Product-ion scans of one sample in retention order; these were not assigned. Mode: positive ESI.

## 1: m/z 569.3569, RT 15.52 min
**above 20% of base peak** 569.3566
**below 20%** 89.0591	103.0383	133.0853	396.4196	567.3802

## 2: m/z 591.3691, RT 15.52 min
**above 20% of base peak** 591.3704
**below 20%** 80.0542	89.0587	103.0387	589.3974

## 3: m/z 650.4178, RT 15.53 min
**above 20% of base peak** 650.4196
**below 20%** 89.0587	115.0863	133.0856	647.9438

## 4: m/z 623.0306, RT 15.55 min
**above 20% of base peak** 331.9541	393.9710	413.9760	475.9946	477.9908	540.0053	558.0162	621.3084	623.0317
**below 20%** 115.0868	125.9919	165.0313	289.9423	351.9586	415.9725	455.9870

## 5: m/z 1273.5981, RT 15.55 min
**above 20% of base peak** 581.2432	637.3057	638.3092	1273.6030
**below 20%** 582.2469	639.3121

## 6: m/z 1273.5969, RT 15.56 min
**above 20% of base peak** 637.3060	638.3093	1273.6029
**below 20%** 581.2432	582.2465	639.3126

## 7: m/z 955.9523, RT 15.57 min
**above 20% of base peak** 581.2437	637.3058	638.3093
**below 20%** 582.2467	639.3123

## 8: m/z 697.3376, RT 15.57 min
**above 20% of base peak** 337.0245	393.0869	525.1810	581.2426	637.3047	638.3084
**below 20%** 83.0489	147.1168	239.0479	338.0270	394.0901	469.1179	526.1863	582.2452	583.2498	639.3085	659.2858	665.2822

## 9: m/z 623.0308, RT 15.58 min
**above 20% of base peak** 433.1557	540.0089	621.3097	623.0312
**below 20%** 83.0489	125.9911	147.1172	331.9530	351.9607	393.9720	413.9770	415.9718	434.1574	455.9908	475.9946	477.9904	558.0192	565.2494

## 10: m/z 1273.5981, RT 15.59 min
**above 20% of base peak** 637.3057	638.3089	1273.6021
**below 20%** 581.2424	582.2459	639.3121

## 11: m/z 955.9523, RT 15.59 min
**above 20% of base peak** 581.2432	637.3050	638.3087
**below 20%** 582.2467	639.3124

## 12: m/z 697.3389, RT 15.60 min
**above 20% of base peak** 337.0230	393.0867	525.1807	581.2436	637.3039	638.3081
**below 20%** 147.1163	189.1631	239.0473	394.0916	469.1205	526.1838	582.2455	639.3096	659.2887	665.2834

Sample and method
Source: Burkholderia cenocepacia
Acquired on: impact II
Sample: extract: ethyl acetate; strain: J2315; medium: M9 minimal medium; genotype: wild type; method: positive mode, impact II
Title: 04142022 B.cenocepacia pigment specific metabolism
